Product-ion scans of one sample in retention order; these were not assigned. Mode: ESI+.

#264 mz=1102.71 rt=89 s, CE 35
339.00 63
340.23 32
372.36 18
392.14 21
485.25 154
486.21 168
487.33 31
504.19 40
514.29 36
515.43 32
518.21 20
536.84 67
599.15 17
607.33 49
608.23 64
617.45 31
633.32 32
638.37 20
647.24 198
648.27 216
665.23 558
666.32 999
712.50 16
731.48 17
746.35 17
747.18 33
834.20 29
876.21 29
892.30 76
893.32 123
971.56 37
989.53 96
1044.42 237
1061.82 26
1074.41 60
1084.60 490

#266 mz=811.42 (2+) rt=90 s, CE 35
308.30 39
439.16 31
456.24 32
533.26 18
538.29 23
555.35 21
626.27 17
666.07 217
666.93 38
671.02 19
680.08 808
680.95 131
722.61 188
723.54 47
727.62 68
728.31 27
736.33 821
736.97 999
737.92 18
780.29 18
788.10 271
788.92 50
793.20 129
793.98 50
801.42 23
802.13 30
994.42 66
995.45 35
1065.45 104
1066.45 83
1164.51 239
1165.52 166
1166.55 61
1221.59 104
1222.53 71
1223.52 32

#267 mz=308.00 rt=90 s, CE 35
175.04 112
180.20 30
202.09 285
208.11 61
209.14 68
216.10 16
222.90 18
238.03 25
244.08 829
245.03 143
265.94 456
280.07 999

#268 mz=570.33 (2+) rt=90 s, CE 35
408.41 30
440.22 14
448.74 13
449.47 18
482.96 54
491.97 52
506.00 74
539.36 41
540.01 23
541.50 999
548.33 24
561.31 83
561.92 45
872.42 13

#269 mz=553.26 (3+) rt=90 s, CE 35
396.22 141
420.70 174
426.34 150
451.36 312
460.62 180
468.18 168
481.22 163
498.55 133
519.90 158
525.83 149
528.01 142
529.57 223
532.16 175
533.31 239
534.07 209
538.82 161
541.70 498
542.46 201
543.96 133
547.51 289
575.32 592
576.18 133
621.64 170
622.58 210
623.39 145
630.28 165
632.00 999
676.43 353
680.49 132
682.09 269
690.19 867
690.93 883
701.31 230
701.99 301
733.02 392
746.96 289

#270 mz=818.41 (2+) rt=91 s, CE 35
308.15 59
442.10 41
472.15 95
571.22 96
642.24 52
657.50 42
666.02 176
679.81 423
680.49 208
687.62 78
722.64 117
727.88 53
735.31 30
736.32 528
737.01 221
744.24 76
744.94 69
777.32 139
778.01 353
786.57 999
787.61 31
800.84 179
801.58 132
808.36 74
994.49 78
995.57 41
1065.50 162
1066.59 80
1136.56 50
1164.45 399
1165.60 197
1180.48 34
1221.59 163
1222.62 72
1358.68 81
1359.50 28

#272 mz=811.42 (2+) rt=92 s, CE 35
308.24 22
421.74 25
439.20 19
456.06 21
538.28 21
665.84 29
666.48 125
671.16 22
680.26 426
680.93 55
681.55 41
722.78 87
723.54 49
727.65 25
728.43 49
736.33 123
736.98 999
737.87 50
780.27 27
781.36 20
788.25 163
788.98 89
793.57 122
801.97 23
994.49 34
995.57 33
996.55 20
1065.50 59
1066.55 40
1067.72 24
1164.55 62
1165.53 145
1166.59 49
1221.85 40
1222.65 62
1223.76 30

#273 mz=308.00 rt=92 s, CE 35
175.12 72
180.08 27
202.01 282
208.17 72
209.24 82
215.98 28
223.01 17
237.98 32
244.07 868
245.03 130
265.89 476
280.05 999

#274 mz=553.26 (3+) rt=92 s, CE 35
425.88 187
451.30 109
456.94 114
460.58 113
468.08 142
473.66 78
481.21 192
492.42 88
510.06 84
527.69 129
528.75 127
532.58 93
533.67 133
536.08 103
538.16 96
538.88 78
541.71 246
575.47 317
583.39 96
607.73 80
621.83 109
630.41 70
631.97 448
632.90 113
676.53 235
677.53 101
690.46 999
691.32 104
692.65 69
701.35 112
702.01 124
724.64 103
733.02 185
733.90 92
746.97 214
821.24 97

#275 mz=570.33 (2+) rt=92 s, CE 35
408.45 14
440.26 23
449.24 36
457.99 18
482.76 21
483.43 13
491.79 32
492.41 14
505.78 55
506.45 24
539.33 37
540.01 24
541.51 999
561.36 97
562.00 38
872.41 14

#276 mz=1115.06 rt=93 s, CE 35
889.31 999

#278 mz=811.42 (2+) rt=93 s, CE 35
308.13 26
439.16 14
456.18 16
510.32 14
538.22 31
555.15 20
657.99 15
666.22 198
666.98 24
680.26 530
680.96 160
688.85 26
723.01 128
724.08 16
728.15 96
729.10 16
736.83 999
737.49 231
788.42 241
789.30 23
793.64 98
794.52 23
801.99 33
994.42 30
995.53 47
1065.55 64
1066.53 91
1067.45 19
1136.68 16
1137.63 18
1164.75 86
1165.62 177
1166.60 63
1221.68 42
1222.54 89
1223.58 34

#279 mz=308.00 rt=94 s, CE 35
175.15 78
180.19 27
202.09 304
208.12 85
209.16 103
216.12 18
223.01 20
237.98 25
244.08 850
245.04 145
265.95 491
279.96 999

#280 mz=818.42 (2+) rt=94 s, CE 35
308.22 33
396.46 23
415.31 23
442.07 40
455.00 28
472.13 86
571.33 48
642.35 50
643.38 24
666.00 160
680.02 553
687.17 34
688.01 58
722.50 118
727.70 58
735.81 56
736.61 611
744.25 67
744.88 83
777.80 422
778.48 122
786.59 999
795.72 44
801.08 197
808.45 64
994.49 122
995.52 31
1065.42 167
1066.50 72
1136.51 43
1164.50 441
1165.49 146
1221.54 175
1222.57 47
1358.60 69
1359.54 39

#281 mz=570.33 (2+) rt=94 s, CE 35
307.25 11
408.20 24
408.94 14
440.21 38
449.09 32
482.97 74
483.96 15
491.98 105
506.05 110
514.90 22
539.63 103
541.33 999
542.00 615
548.88 12
561.47 216
562.36 39
872.29 18
873.40 10

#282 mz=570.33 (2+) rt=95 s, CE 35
408.39 23
440.16 15
449.21 27
483.00 47
492.01 60
505.93 81
515.12 11
539.60 74
541.49 999
548.22 15
561.35 96
561.98 37
872.46 13

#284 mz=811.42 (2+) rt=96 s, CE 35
308.25 22
439.19 15
456.20 22
538.34 15
555.22 12
666.22 127
666.92 32
671.21 15
671.92 16
680.14 499
680.98 126
714.62 12
722.30 44
723.06 120
727.72 28
728.43 38
736.67 999
737.44 218
780.25 19
788.18 182
788.96 36
793.17 74
793.96 56
801.36 14
802.14 16
994.56 31
995.44 27
1065.41 60
1066.60 61
1137.49 13
1164.56 127
1165.53 138
1166.61 43
1221.55 60
1222.54 58
1223.59 20

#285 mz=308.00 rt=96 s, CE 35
106.23 12
175.05 85
180.20 26
202.05 292
208.10 64
209.22 96
216.12 25
223.03 26
237.95 21
244.09 915
245.05 151
265.98 511
280.03 999

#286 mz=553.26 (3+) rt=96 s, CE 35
425.98 457
451.41 369
457.15 413
460.44 154
461.13 198
466.40 254
468.21 152
481.04 195
489.66 149
508.31 157
519.79 230
527.74 321
529.17 185
532.16 240
533.42 444
536.15 223
538.46 267
541.79 858
547.35 203
575.38 494
583.32 167
621.95 506
623.03 159
630.42 203
631.94 999
637.08 204
668.42 157
676.54 668
681.58 233
682.31 199
690.34 941
691.06 566
701.27 368
702.08 238
733.05 466
746.89 238

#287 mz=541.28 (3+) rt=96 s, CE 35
456.31 13
481.89 21
491.34 125
497.72 38
509.71 99
525.70 52
529.25 10
582.70 13
626.30 14
680.01 59
736.51 999
737.39 47

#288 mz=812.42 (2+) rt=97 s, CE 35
456.28 18
658.99 19
666.21 53
667.22 145
672.61 15
680.59 376
681.40 374
682.37 33
715.10 18
722.85 95
723.78 116
724.56 32
728.14 36
729.19 37
737.02 594
737.95 999
738.98 19
765.54 16
780.15 20
788.68 26
789.45 242
794.73 145
803.15 47
995.47 30
996.52 27
1065.52 16
1066.50 44
1067.43 52
1068.46 60
1164.50 40
1165.48 96
1166.60 127
1167.59 115
1222.49 54
1223.55 57
1224.58 67

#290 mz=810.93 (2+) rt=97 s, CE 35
308.38 36
421.11 26
439.09 22
533.51 16
538.39 21
555.21 27
626.25 17
665.97 166
667.00 26
679.79 599
680.46 306
714.21 33
722.58 180
723.45 19
727.57 73
736.30 999
736.96 826
764.00 17
788.06 288
788.98 41
793.24 176
793.96 59
801.51 18
802.12 17
994.46 40
995.54 20
1065.52 106
1066.49 52
1136.68 18
1164.58 270
1165.50 118
1166.39 38
1221.58 125
1222.53 61
1223.64 19
1358.72 35

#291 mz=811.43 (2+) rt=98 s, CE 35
308.08 31
309.06 15
439.26 17
538.26 19
665.81 33
666.50 155
679.80 124
680.46 581
722.78 146
723.54 61
727.71 52
728.36 40
736.80 999
737.44 310
780.16 14
781.14 18
787.67 15
788.50 227
789.46 14
793.59 128
794.45 24
801.89 14
994.37 26
995.45 44
1065.43 50
1066.50 63
1067.56 19
1164.59 97
1165.60 186
1166.55 50
1167.51 16
1221.60 45
1222.51 114
1223.66 32
1224.72 14
1359.76 14

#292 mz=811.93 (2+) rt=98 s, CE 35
308.27 24
456.25 16
539.29 14
666.18 123
666.97 126
672.14 15
679.96 155
680.68 547
681.38 117
722.73 92
723.51 161
728.15 45
729.00 25
736.76 529
737.47 999
738.49 16
780.38 16
788.94 274
794.01 132
794.88 17
802.38 27
994.48 29
995.51 34
996.53 25
1065.47 28
1066.46 65
1067.51 53
1164.57 79
1165.50 128
1166.55 157
1167.50 38
1221.65 30
1222.64 57
1223.63 73
1224.74 21
1360.67 15

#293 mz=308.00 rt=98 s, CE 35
175.09 98
180.15 34
202.04 266
208.07 65
209.09 84
216.03 21
223.05 20
238.12 25
244.06 831
245.13 117
266.05 493
280.05 999

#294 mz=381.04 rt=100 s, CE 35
311.96 317
313.00 999

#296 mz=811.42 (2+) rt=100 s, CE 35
308.15 30
399.39 17
498.21 15
537.72 17
555.38 20
665.91 72
666.52 183
671.56 26
680.16 597
680.88 262
715.02 17
722.73 129
723.37 62
727.81 53
728.56 52
736.74 999
737.54 423
756.54 17
781.40 18
788.54 234
793.66 96
794.28 27
801.93 20
802.55 17
994.55 37
995.60 29
1065.51 42
1066.53 117
1067.59 38
1164.54 115
1165.51 228
1166.55 58
1221.75 33
1222.45 66
1223.37 27
1359.74 19

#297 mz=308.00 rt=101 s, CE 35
175.12 86
180.11 25
202.08 258
208.16 76
209.13 77
216.12 23
223.03 17
237.97 21
244.06 871
245.02 134
265.91 468
280.04 999

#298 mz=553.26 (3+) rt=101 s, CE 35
425.97 374
451.39 256
457.07 368
460.74 150
466.44 120
468.12 179
473.71 145
481.37 277
489.18 115
489.99 189
504.75 140
528.03 153
529.20 105
529.92 180
533.58 360
536.19 116
538.40 282
541.76 637
575.50 608
583.34 162
621.95 315
622.99 205
630.31 106
632.26 927
668.49 148
676.52 514
677.60 120
680.31 110
681.68 313
682.38 111
690.33 999
690.95 900
701.53 396
733.04 451
747.06 284
821.11 160

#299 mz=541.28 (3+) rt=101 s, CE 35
453.85 13
456.20 14
482.09 15
483.79 11
491.34 119
497.70 28
498.45 11
509.65 106
524.74 13
525.73 60
626.35 20
679.84 26
680.49 30
727.83 11
736.53 999
737.39 24
808.41 16

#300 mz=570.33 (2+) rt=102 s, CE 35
408.37 31
440.14 16
448.77 17
449.43 13
482.99 59
491.69 47
492.32 15
505.82 53
506.47 22
514.97 11
527.52 15
539.69 67
541.50 999
548.46 24
561.51 133
872.38 11

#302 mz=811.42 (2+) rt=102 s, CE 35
308.19 28
439.20 15
456.24 15
538.26 14
555.34 17
626.24 11
666.09 144
666.91 28
671.51 13
679.81 264
680.50 359
681.49 14
722.62 123
723.47 34
727.65 38
728.40 24
736.60 999
737.42 156
780.05 18
788.12 177
788.91 45
793.23 87
794.02 46
801.63 27
994.36 38
995.46 25
1065.47 71
1066.47 41
1067.52 14
1164.54 177
1165.55 121
1166.57 38
1221.59 64
1222.56 62
1223.65 15
1358.61 13

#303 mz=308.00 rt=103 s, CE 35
106.13 13
175.06 78
180.10 32
201.99 312
208.17 70
209.14 79
216.17 17
223.02 22
238.13 39
244.08 884
245.06 126
265.92 513
280.01 999

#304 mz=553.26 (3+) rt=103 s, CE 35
425.67 196
426.28 83
445.72 144
446.55 98
451.47 321
457.17 186
460.48 111
468.30 113
474.00 112
489.77 215
498.39 95
518.56 82
529.47 168
532.18 325
533.67 259
538.51 264
541.90 304
547.11 98
566.33 126
567.78 86
575.38 298
576.26 152
621.97 99
630.55 180
632.02 870
636.84 109
676.25 158
676.97 116
678.41 85
682.28 166
690.47 999
691.40 188
702.18 162
732.91 91
733.69 164
747.17 122

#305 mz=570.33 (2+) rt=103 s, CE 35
408.27 17
440.12 17
449.06 24
482.77 40
483.43 20
491.72 36
492.34 16
505.96 81
539.32 40
539.95 28
541.50 999
548.36 16
561.51 136
872.34 15

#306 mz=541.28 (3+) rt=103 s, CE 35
456.27 12
482.07 11
483.81 12
485.82 15
491.46 128
497.81 34
509.71 100
525.23 25
525.87 66
529.20 18
582.74 27
627.51 14
680.16 80
736.54 999
737.45 137
808.38 12
1065.62 15

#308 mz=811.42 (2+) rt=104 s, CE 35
308.11 20
439.17 22
456.29 13
538.32 14
609.25 13
658.04 16
666.19 124
666.87 48
671.50 18
679.80 97
680.47 509
681.46 16
722.78 126
723.43 49
727.66 21
728.40 48
736.74 999
737.46 232
780.21 15
788.47 262
793.31 57
793.96 54
796.44 13
802.10 22
994.43 28
995.38 33
1065.50 41
1066.49 81
1067.48 21
1164.61 103
1165.54 128
1166.50 66
1221.57 49
1222.51 71
1223.58 27

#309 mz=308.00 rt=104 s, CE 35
106.23 10
175.06 83
180.16 40
202.10 279
208.12 63
209.21 94
216.09 22
223.06 14
238.08 32
244.10 872
245.18 138
265.95 505
279.96 999

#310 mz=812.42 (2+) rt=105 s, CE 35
308.25 18
439.40 14
665.63 15
666.68 111
667.46 85
672.27 16
680.52 318
681.41 389
682.44 16
723.11 85
723.90 154
728.09 29
729.01 55
737.06 462
737.93 999
738.93 21
781.45 18
789.34 242
789.99 52
794.11 30
794.96 136
803.09 34
996.44 31
997.56 29
1065.41 23
1066.52 51
1067.46 45
1068.45 36
1164.64 34
1165.55 87
1166.58 114
1167.57 133
1168.54 18
1222.38 44
1223.43 55
1224.61 52

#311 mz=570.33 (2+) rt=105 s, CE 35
408.26 25
408.95 19
434.97 10
440.16 30
448.74 22
449.47 24
483.04 92
483.89 11
492.02 85
492.96 10
505.75 74
506.45 59
527.62 16
539.59 119
541.32 999
541.95 824
548.47 20
561.56 206
562.41 19
729.31 11
872.31 18

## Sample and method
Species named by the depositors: Spinacia oleracea
Acquired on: LTQ-FT (Thermo Fisher Scientific)
Sample: tissue: leaf; organism: Spinacia oleracea; cultivar: Wasesaradaakari
Title: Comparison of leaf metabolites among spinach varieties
